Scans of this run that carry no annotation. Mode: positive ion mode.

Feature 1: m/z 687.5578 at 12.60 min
195.1025 62
197.0622 44
221.1037 51
237.1118 79
257.2338 40
303.0627 37
317.1553 44
317.2056 999
318.2122 213
319.2184 45
336.1481 37
343.2528 36
369.3514 37
505.2034 44
685.4294 826
685.5464 526
687.5524 103

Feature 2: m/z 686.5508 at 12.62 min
123.0444 25
125.0947 35
158.9660 26
175.1337 29
188.1503 28
197.1541 27
247.2548 29
257.1060 27
309.1646 39
310.1369 46
317.2048 999
318.2114 198
364.1559 28
393.1972 32
417.2973 37
433.2756 29
683.5473 31
686.5505 149

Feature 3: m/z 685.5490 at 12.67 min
135.1200 35
175.0332 23
181.0888 26
196.1015 26
207.0971 25
269.0800 21
271.0726 24
317.2043 999
318.1514 20
318.2109 231
319.2162 40
369.3462 23
685.5489 236

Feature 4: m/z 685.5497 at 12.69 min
109.0712 30
139.1162 23
161.1358 21
183.0608 25
193.0850 21
195.0673 23
317.2048 999
318.2039 222
319.2058 40
683.6349 22
685.5516 208

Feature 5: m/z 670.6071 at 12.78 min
123.0443 88
170.0501 62
209.0741 46
225.0793 50
230.1033 50
253.1032 96
297.1353 74
309.1273 50
311.2870 66
315.1740 49
363.1589 49
369.1884 61
378.1891 50
409.2080 64
420.1336 53
425.2453 56
667.6254 67
670.6016 999

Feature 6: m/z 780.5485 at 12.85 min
86.1012 65
146.9826 999
147.9857 21
164.9926 68
184.0749 176
465.2344 48
524.3040 21
575.4996 239
576.5025 93
577.5175 23
597.4792 619
598.4841 250
599.4874 69
721.4719 414
722.4730 183
723.4764 41
780.5453 534

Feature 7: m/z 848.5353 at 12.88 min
86.1012 61
146.9819 221
158.9685 29
202.9861 25
223.0990 29
465.2340 25
575.4898 87
576.4996 38
597.4781 218
598.4920 60
599.4813 26
721.4687 353
722.4692 158
723.4797 91
776.9117 22
780.5451 999
781.5444 530
782.5513 136

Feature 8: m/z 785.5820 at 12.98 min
86.1014 24
141.0952 24
146.9835 254
184.0726 999
185.0679 27
233.0971 21
576.4915 42
577.5113 28
597.4763 30
598.4894 145
599.4834 95
722.4705 93
723.4009 25
723.4786 41
781.5431 61
782.4362 22
782.5496 120
783.5504 23

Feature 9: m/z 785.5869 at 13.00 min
86.1000 48
125.0030 29
146.9830 157
164.9887 38
181.0815 29
184.0729 999
185.0819 34
253.1412 28
415.2031 32
577.5021 29
598.4833 88
599.4815 70
600.4879 40
722.4628 90
723.4750 65
781.5410 72
782.5505 106
783.5533 37

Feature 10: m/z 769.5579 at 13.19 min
164.0111 129
178.1367 32
184.0741 999
307.1586 34
625.4973 60
625.5358 42
627.5305 93
628.5258 68
711.4878 36
721.4808 49
754.5458 40
756.5365 36
758.5726 241
759.5818 101
760.5692 59
766.5696 91
767.5751 58
769.5569 95

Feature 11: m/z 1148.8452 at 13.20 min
184.0612 43
423.1828 49
754.5180 54
756.5344 43
758.5683 455
759.5692 227
760.5891 111
767.5557 44
780.3760 48
780.5478 999
781.5554 275
782.5406 73
783.5609 57
804.5521 158
806.5611 54
835.6334 46
872.4706 43

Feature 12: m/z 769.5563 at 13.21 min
146.9840 55
164.0110 162
184.0749 999
185.0762 70
205.1442 49
341.3024 64
625.5146 103
626.5127 116
627.5344 205
628.5380 68
629.5476 71
721.4818 83
758.5610 350
759.5643 139
760.5797 65
766.5618 135
767.5428 64
769.5544 173

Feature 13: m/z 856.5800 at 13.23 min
146.9828 177
183.1186 66
184.0745 104
207.9953 121
283.0168 191
288.1899 66
513.2409 67
528.3328 67
651.5401 97
671.4905 69
673.5211 445
674.5128 312
675.5231 90
797.4083 74
797.5129 310
798.5123 162
799.5126 97
856.5760 999

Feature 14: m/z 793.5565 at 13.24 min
164.0057 111
184.0725 879
605.5447 230
606.5546 111
649.5068 113
651.5283 460
653.5612 122
655.5651 87
721.4786 205
722.4774 130
747.5007 212
759.5811 105
780.5439 999
781.5535 436
782.5577 213
790.5435 273
791.5250 179
793.5555 126

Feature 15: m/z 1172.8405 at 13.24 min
184.0730 50
721.4735 45
758.5673 225
759.5848 70
760.5586 41
780.5533 999
781.5539 369
782.5659 95
784.5743 53
804.5139 58
806.5115 64
806.5635 308
807.5757 163
808.5775 87
809.5690 48
812.5992 40
833.6470 41
842.6150 51

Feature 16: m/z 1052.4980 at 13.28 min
158.9675 76
200.9479 59
226.0203 64
226.9487 139
472.8816 39
505.8582 44
557.3367 43
721.4674 41
723.4797 46
780.5535 999
781.5626 493
782.5528 82
806.5760 40
810.6406 38
848.5286 121
917.5194 71
984.5181 40

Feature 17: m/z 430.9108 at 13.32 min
90.9825 382
158.9676 999
200.9521 46
226.9500 237
312.2783 50

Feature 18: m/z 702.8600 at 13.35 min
156.9630 25
158.9687 100
184.0791 94
200.9575 34
205.0512 31
226.9515 999
227.9563 32
228.9548 36
280.8958 58
282.8810 24
294.9381 33
296.8697 26
362.9240 144
404.9014 28
419.8470 31
430.9116 104
500.7715 24
558.8073 29

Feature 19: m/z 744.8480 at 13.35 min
103.0828 56
104.1109 62
135.0002 55
146.9841 189
174.9577 67
184.0747 372
200.9514 999
226.9214 53
226.9517 547
227.9569 51
254.9059 52
260.8847 61
336.9249 735
404.9127 185
472.8811 85
584.8224 49
598.4921 61
603.5416 51

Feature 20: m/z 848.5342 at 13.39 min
86.1023 76
146.9837 443
184.0767 48
226.9503 68
282.8886 52
416.8764 67
575.5016 53
576.5042 85
597.4877 220
598.4839 138
721.4025 48
721.4692 366
722.4726 251
723.4761 52
780.5536 999
781.5486 355
781.5666 315
782.5559 173

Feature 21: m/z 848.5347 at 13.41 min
146.9836 433
158.9656 90
183.9750 66
213.1158 71
226.9522 215
292.9405 66
306.8928 121
440.8954 71
575.4973 126
597.4707 78
598.4708 90
721.4815 549
722.4722 151
780.5477 999
781.5468 591
782.5634 75
782.6177 89
808.0038 160

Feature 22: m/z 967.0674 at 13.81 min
86.1014 57
135.0047 56
195.0251 50
830.0002 48
922.0087 999
923.0103 322
924.0085 102

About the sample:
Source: Mus musculus
MS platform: maXis 4G
Preparation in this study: Samples extracted with methanol-water (7:3) with sulfadimethoxine internal standard; reverse phase C18 LC-MS on a maXis qTOF, positive electrospray.
Extract: methanol-water (7:3)
Treatment: PLT bile acid gavage
Material: esophagus
Study: Bile acids gavage experiment
